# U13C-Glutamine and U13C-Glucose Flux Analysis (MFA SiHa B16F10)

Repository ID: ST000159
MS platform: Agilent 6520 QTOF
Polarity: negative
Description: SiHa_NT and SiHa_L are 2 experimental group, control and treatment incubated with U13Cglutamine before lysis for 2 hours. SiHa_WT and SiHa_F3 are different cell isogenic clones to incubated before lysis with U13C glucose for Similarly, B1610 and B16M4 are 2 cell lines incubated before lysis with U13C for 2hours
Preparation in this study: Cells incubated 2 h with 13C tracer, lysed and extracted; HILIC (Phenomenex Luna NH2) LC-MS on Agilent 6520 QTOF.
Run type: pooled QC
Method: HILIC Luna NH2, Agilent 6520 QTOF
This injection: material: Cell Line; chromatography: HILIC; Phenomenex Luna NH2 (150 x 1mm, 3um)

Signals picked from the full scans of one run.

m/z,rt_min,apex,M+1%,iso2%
380.927,11.67,1.2e3,-,-
232.964,11.69,1.8e3,-,-
442.135,11.69,1.2e3,-,-
462.919,11.69,1.2e3,-,-
500.912,11.70,1.5e3,-,-
136.035,11.70,1.3e3,-,-
280.136,11.72,1.4e3,-,-
346.021,11.72,1.2e3,-,-
443.132,11.75,2.0e3,34,-
272.114,11.77,1.6e3,-,-
418.961,11.77,1.5e3,-,-
544.918,11.77,1.5e3,-,-
434.948,11.77,1.4e3,-,-
254.905,11.77,1.3e3,-,-
232.959,11.80,1.4e3,-,-
544.906,11.80,1.3e3,-,-
599.237,11.82,1.2e3,-,-
434.949,11.87,1.7e3,-,-
334.135,11.87,1.2e3,-,-
384.950,11.87,1.2e3,-,-
406.159,11.89,1.3e3,-,-
628.891,11.89,1.3e3,-,-
500.911,11.90,1.5e3,-,-
682.828,11.92,1.2e3,-,-
444.973,11.95,2.4e3,-,-
560.974,11.95,1.6e3,-,-
686.922,11.95,1.3e3,-,-
422.992,11.97,4.1e3,-,-
504.995,11.97,4.1e3,-,-
225.099,11.97,2.3e3,-,-
537.015,11.97,1.4e3,-,-
411.990,11.99,2.3e3,-,-
346.018,11.99,1.6e3,-,-
155.049,11.99,1.2e3,-,-
608.978,11.99,1.2e3,-,-
451.161,12.00,2.7e3,-,-
599.232,12.00,1.2e3,-,-
396.967,12.02,3.2e3,-,-
614.981,12.02,1.9e3,-,-
248.979,12.02,1.6e3,-,-
334.133,12.02,1.3e3,-,-
274.126,12.04,2.4e3,-,-
628.894,12.04,1.5e3,-,-
465.174,12.04,1.5e3,-,-
209.003,12.04,1.5e3,-,-
622.859,12.04,1.2e3,-,-
428.020,12.04,1.1e3,-,-
373.010,12.05,3.3e3,-,-
656.994,12.05,2.6e3,-,-
518.966,12.05,1.3e3,-,-
362.972,12.07,3.6e3,-,-
604.932,12.07,2.7e3,-,-
710.892,12.07,1.7e3,-,-
956.960,12.07,1.3e3,-,-
633.031,12.09,2.7e3,-,-
544.916,12.09,1.7e3,-,-
546.910,12.09,1.2e3,-,-
413.000,12.10,2.2e3,-,-
143.022,12.10,2.2e3,-,-
478.971,12.10,2.0e3,-,-
766.807,12.10,1.2e3,-,-
715.033,12.10,1.2e3,-,-
470.031,12.12,1.8e3,-,-
418.960,12.12,1.6e3,-,-
508.920,12.12,1.2e3,-,-
500.906,12.14,1.7e3,-,-
494.999,12.14,1.5e3,-,-
224.024,12.14,1.4e3,-,-
591.019,12.14,1.3e3,-,-
165.040,12.15,4.0e3,-,-
99.007,12.15,1.7e3,-,-
235.180,12.15,1.4e3,-,-
704.848,12.15,1.3e3,-,-
1001.926,12.15,1.2e3,-,-
526.977,12.17,1.7e3,-,-
582.871,12.17,1.3e3,36,-
532.982,12.19,3.2e3,-,-
586.996,12.19,1.9e3,-,-
225.094,12.19,1.3e3,-,-
405.157,12.20,3.7e3,-,-
306.026,12.20,3.0e3,-,-
455.013,12.20,2.0e3,-,-
614.983,12.22,1.8e3,-,-
59.085,12.22,1.2e3,-,-
330.998,12.24,2.7e3,-,-
291.008,12.24,2.3e3,-,-
462.924,12.24,2.0e3,-,-
224.021,12.24,1.4e3,-,-
265.147,12.24,1.2e3,-,-
327.045,12.24,1.2e3,-,-
792.887,12.25,1.3e3,-,-
544.923,12.27,2.0e3,-,-
259.115,12.30,1.2e3,-,-
248.980,12.32,1.8e3,-,-
537.014,12.32,1.4e3,-,-
329.988,12.32,1.3e3,-,-
346.019,12.34,1.8e3,37,-
706.834,12.34,1.2e3,-,-
599.234,12.35,1.2e3,-,-
628.884,12.37,1.5e3,-,-
500.912,12.37,1.5e3,-,-
450.979,12.39,3.7e3,-,-
682.830,12.39,1.2e3,-,-
710.882,12.40,1.4e3,-,-
664.862,12.40,1.3e3,-,-
60.018,12.40,1.3e3,-,-
495.002,12.40,1.2e3,-,-
232.960,12.42,1.7e3,-,-
686.907,12.42,1.2e3,-,-
280.970,12.45,3.7e3,-,-
419.109,12.45,1.3e3,-,-
336.960,12.52,1.9e3,-,-
337.111,12.52,1.8e3,-,-
478.968,12.55,1.7e3,-,-
604.930,12.57,1.8e3,-,-
443.128,12.57,1.4e3,-,-
682.822,12.57,1.2e3,-,-
201.070,12.57,1.2e3,-,-
283.264,12.59,1.8e3,-,-
277.099,12.59,1.2e3,-,-
442.136,12.60,1.3e3,-,-
339.050,12.60,1.1e3,-,-
418.914,12.62,2.1e3,-,-
516.949,12.62,1.5e3,-,-
265.148,12.65,1.4e3,-,-
257.051,12.67,3.3e3,-,-
522.928,12.67,2.8e3,-,-
177.985,12.67,1.8e3,-,-
436.963,12.69,1.2e3,-,-
464.907,12.70,1.6e3,-,-
259.110,12.72,1.9e3,-,-
211.078,12.72,1.7e3,-,-
308.099,12.74,2.4e3,-,-
232.962,12.74,2.0e3,-,-
314.964,12.74,2.0e3,-,-
329.987,12.74,1.6e3,-,-
258.986,12.75,2.8e3,-,-
880.022,12.75,1.3e3,-,-
337.114,12.77,1.7e3,-,-
380.927,12.77,1.5e3,-,-
396.963,12.79,1.7e3,-,-
249.035,12.79,1.2e3,-,-
352.946,12.82,3.3e3,-,-
146.028,12.82,2.6e3,-,-
248.976,12.84,2.4e3,-,-
434.948,12.84,2.3e3,-,-
314.959,12.85,2.0e3,-,-
358.944,12.92,3.6e3,-,-
292.892,12.92,1.6e3,-,-
600.819,12.92,1.2e3,-,-
94.982,12.95,2.4e3,-,-
416.268,12.95,1.2e3,-,-
302.949,12.99,1.3e3,-,-
338.927,12.99,1.2e3,-,-
310.933,13.02,1.9e3,-,-
254.906,13.02,1.2e3,-,-
314.953,13.04,1.6e3,-,-
195.084,13.05,1.6e3,-,-
253.024,13.05,1.5e3,-,-
336.908,13.09,2.3e3,-,-
336.960,13.09,2.1e3,-,-
195.051,13.09,2.1e3,-,-
178.983,13.09,1.6e3,-,-
270.942,13.10,3.3e3,-,-
180.954,13.14,1.2e3,-,-
287.053,13.15,2.9e3,-,-
418.913,13.15,1.6e3,-,-
540.829,13.17,1.1e3,-,-
358.891,13.19,2.3e3,-,-
162.967,13.19,1.4e3,-,-
204.971,13.20,3.9e3,-,-
289.065,13.20,2.5e3,-,-
238.959,13.22,1.3e3,-,-
248.974,13.24,2.5e3,-,-
157.125,13.24,1.3e3,-,-
287.050,13.25,3.3e3,-,-
173.958,13.27,3.0e3,-,-
310.932,13.27,1.8e3,-,-
440.946,13.27,1.6e3,-,-
131.083,13.29,2.4e3,-,-
339.047,13.29,1.2e3,-,-
283.266,13.34,1.7e3,-,-
258.926,13.34,1.2e3,-,-
193.056,13.35,2.1e3,-,-
174.060,13.35,1.7e3,-,-
202.056,13.35,1.3e3,-,-
174.957,13.40,2.8e3,-,-
275.105,13.42,1.5e3,-,-
344.869,13.45,1.3e3,-,-
285.101,13.47,2.4e3,-,-
253.023,13.47,1.5e3,-,-
368.887,13.47,1.2e3,-,-
336.072,13.50,2.6e3,-,-
247.045,13.50,2.5e3,-,-
208.072,13.50,1.8e3,-,-
254.908,13.50,1.7e3,-,-
334.065,13.50,1.4e3,-,-
238.957,13.50,1.1e3,-,-
334.897,13.52,3.7e3,-,-
156.954,13.52,3.7e3,-,-
400.868,13.52,2.9e3,-,-
253.021,13.52,1.7e3,-,-
512.832,13.52,1.2e3,-,-
138.945,13.54,2.2e3,-,-
233.048,13.54,2.0e3,-,-
230.928,13.54,1.5e3,-,-
328.893,13.54,1.2e3,-,-
434.857,13.55,1.5e3,-,-
331.268,13.55,1.3e3,-,-
164.973,13.57,1.9e3,-,-
355.041,13.57,1.3e3,-,-
216.922,13.57,1.2e3,-,-
227.104,13.59,2.1e3,-,-
336.961,13.59,1.6e3,-,-
174.061,13.62,1.9e3,-,-
227.101,13.62,1.8e3,-,-
222.929,13.62,1.5e3,-,-
416.268,13.64,1.6e3,-,-
158.952,13.64,1.2e3,-,-
176.931,13.65,1.9e3,-,-
185.094,13.65,1.3e3,-,-
432.263,13.65,1.2e3,-,-
192.070,13.67,1.7e3,-,-
285.049,13.67,1.7e3,-,-
369.954,13.67,1.5e3,-,-
255.023,13.67,1.4e3,-,-
471.907,13.67,1.3e3,-,-
365.943,13.69,2.7e3,-,-
405.936,13.69,1.7e3,-,-
263.069,13.69,1.3e3,-,-
167.078,13.69,1.3e3,-,-
369.959,13.70,1.6e3,-,-
409.949,13.70,1.3e3,-,-
156.021,13.72,3.4e3,-,-
263.993,13.72,2.8e3,-,-
299.971,13.72,2.7e3,-,-
271.984,13.72,2.3e3,-,-
233.054,13.72,1.4e3,-,-
293.967,13.74,1.6e3,-,-
303.984,13.74,1.4e3,-,-
258.988,13.74,1.1e3,-,-
236.018,13.75,3.4e3,-,-
157.025,13.75,2.9e3,-,-
331.015,13.77,3.6e3,-,-
198.020,13.77,2.1e3,-,-
114.022,13.77,1.8e3,-,-
339.044,13.77,1.5e3,-,-
332.008,13.77,1.4e3,-,-
371.007,13.77,1.3e3,-,-
311.038,13.77,1.3e3,-,-
174.062,13.77,1.3e3,-,-
194.007,13.79,3.5e3,-,-
313.046,13.79,3.4e3,-,-
276.002,13.79,2.0e3,-,-
390.039,13.79,1.2e3,-,-
335.030,13.80,3.8e3,-,-
309.035,13.80,3.5e3,-,-
290.062,13.80,2.6e3,-,-
155.014,13.80,2.6e3,-,-
214.036,13.80,1.6e3,-,-
312.046,13.80,1.4e3,-,-
91.053,13.80,1.3e3,-,-
375.022,13.80,1.1e3,-,-
349.962,13.80,1.1e3,-,-
289.061,13.82,3.2e3,-,-
295.080,13.82,2.1e3,-,-
240.030,13.82,1.8e3,-,-
446.085,13.82,1.2e3,-,-
115.006,13.84,3.3e3,-,-
88.044,13.84,2.1e3,-,-
327.983,13.84,1.4e3,-,-
500.049,13.84,1.3e3,-,-
505.067,13.84,1.3e3,-,-
349.046,13.85,3.5e3,-,-
504.063,13.85,1.5e3,-,-
71.016,13.85,1.3e3,-,-
353.055,13.85,1.2e3,-,-
509.082,13.85,1.2e3,-,-
348.043,13.87,2.4e3,-,-
255.046,13.87,2.3e3,-,-
325.055,13.87,2.0e3,-,-
352.053,13.87,1.8e3,-,-
331.073,13.87,1.5e3,-,-
304.076,13.89,3.9e3,-,-
354.062,13.89,2.3e3,-,-
326.059,13.89,2.0e3,-,-
332.079,13.90,3.0e3,-,-
279.013,13.90,3.0e3,-,-
519.083,13.90,2.6e3,37,-
347.032,13.90,2.2e3,-,-
330.071,13.90,1.8e3,-,-
118.035,13.90,1.2e3,-,-
546.078,13.90,1.2e3,32,-
327.062,13.92,3.6e3,-,-
523.094,13.92,2.0e3,-,-
541.069,13.92,1.5e3,49,61
514.066,13.92,1.5e3,-,-
208.069,13.92,1.4e3,-,-
524.097,13.94,1.6e3,32,-
497.101,13.94,1.3e3,-,-
518.082,13.94,1.2e3,-,-
319.095,13.95,2.9e3,-,-
314.010,13.95,2.0e3,-,-
522.087,13.95,1.3e3,-,-
521.087,13.95,1.2e3,-,-
153.067,13.95,1.2e3,-,-
317.089,13.97,4.1e3,-,-
255.046,13.97,2.8e3,-,-
152.064,13.97,1.2e3,-,-
250.033,13.99,2.8e3,-,-
324.110,13.99,2.2e3,-,-
363.058,13.99,1.8e3,-,-
550.070,13.99,1.7e3,-,-
528.087,13.99,1.6e3,-,-
153.070,13.99,1.5e3,-,-
538.114,14.00,3.5e3,-,-
555.079,14.00,2.8e3,35,41
361.052,14.00,2.6e3,-,-
210.023,14.00,1.5e3,-,-
102.059,14.00,1.4e3,-,-
340.075,14.02,4.1e3,-,-
131.047,14.02,3.6e3,-,-
367.072,14.02,3.4e3,31,-
536.101,14.02,2.1e3,42,-
228.051,14.02,2.0e3,-,-
209.024,14.02,1.3e3,-,-
558.090,14.02,1.2e3,-,-
321.102,14.04,3.9e3,-,-
362.057,14.04,3.7e3,-,-
233.064,14.04,2.9e3,-,-
560.095,14.04,2.5e3,19,-
543.128,14.04,1.3e3,-,-
339.070,14.05,3.1e3,-,-
404.055,14.05,2.7e3,-,-
346.093,14.05,1.3e3,-,-
172.043,14.07,2.5e3,-,-
341.077,14.07,2.1e3,-,-
470.027,14.07,1.8e3,-,-
341.993,14.07,1.6e3,37,-
409.071,14.07,1.3e3,-,-
319.003,14.09,2.3e3,-,-
465.009,14.09,1.4e3,-,-
211.030,14.09,1.3e3,-,-
211.076,14.09,1.2e3,-,-
399.037,14.10,1.8e3,-,-
836.152,14.10,1.6e3,-,-
384.980,14.10,1.6e3,-,-
831.136,14.10,1.4e3,-,-
285.999,14.12,2.5e3,-,-
336.112,14.12,1.1e3,-,-
550.079,14.14,1.2e3,-,-
285.101,14.17,2.0e3,-,-
379.959,14.17,1.9e3,-,-
277.003,14.17,1.6e3,-,-
858.135,14.17,1.3e3,-,-
253.026,14.19,1.7e3,-,-
181.007,14.19,1.1e3,-,-
853.122,14.20,1.2e3,-,-
248.974,14.22,2.6e3,-,-
275.108,14.22,1.6e3,-,-
276.942,14.24,1.7e3,-,-
550.087,14.24,1.5e3,-,-
283.265,14.24,1.3e3,-,-
667.119,14.25,2.5e3,28,16
247.050,14.25,1.9e3,-,-
233.054,14.27,2.2e3,-,-
724.076,14.27,1.7e3,39,-
291.101,14.27,1.5e3,-,-
684.083,14.29,2.9e3,37,-
567.053,14.29,2.3e3,-,-
154.014,14.29,1.8e3,-,-
584.019,14.29,1.2e3,-,-
177.039,14.30,2.1e3,-,-
706.059,14.30,1.9e3,-,-
349.010,14.30,1.4e3,-,-
196.996,14.32,1.7e3,-,-
750.028,14.32,1.1e3,-,-
167.082,14.34,1.4e3,-,-
204.972,14.34,1.4e3,-,-
230.928,14.34,1.4e3,-,-
283.034,14.34,1.3e3,-,-
325.031,14.34,1.3e3,-,-
254.961,14.37,3.1e3,-,-
289.064,14.37,2.0e3,-,-
292.892,14.37,1.2e3,-,-
291.101,14.40,1.4e3,-,-
174.061,14.42,2.1e3,-,-
289.070,14.42,1.9e3,-,-
400.870,14.44,1.4e3,-,-
232.065,14.45,1.2e3,-,-
176.931,14.47,2.6e3,-,-
334.897,14.47,2.4e3,-,-
405.161,14.47,2.2e3,-,-
208.072,14.49,1.9e3,-,-
263.076,14.49,1.3e3,-,-
138.945,14.50,2.4e3,-,-
275.107,14.50,2.0e3,-,-
336.905,14.50,1.4e3,-,-
162.964,14.50,1.3e3,-,-
255.027,14.52,1.7e3,-,-
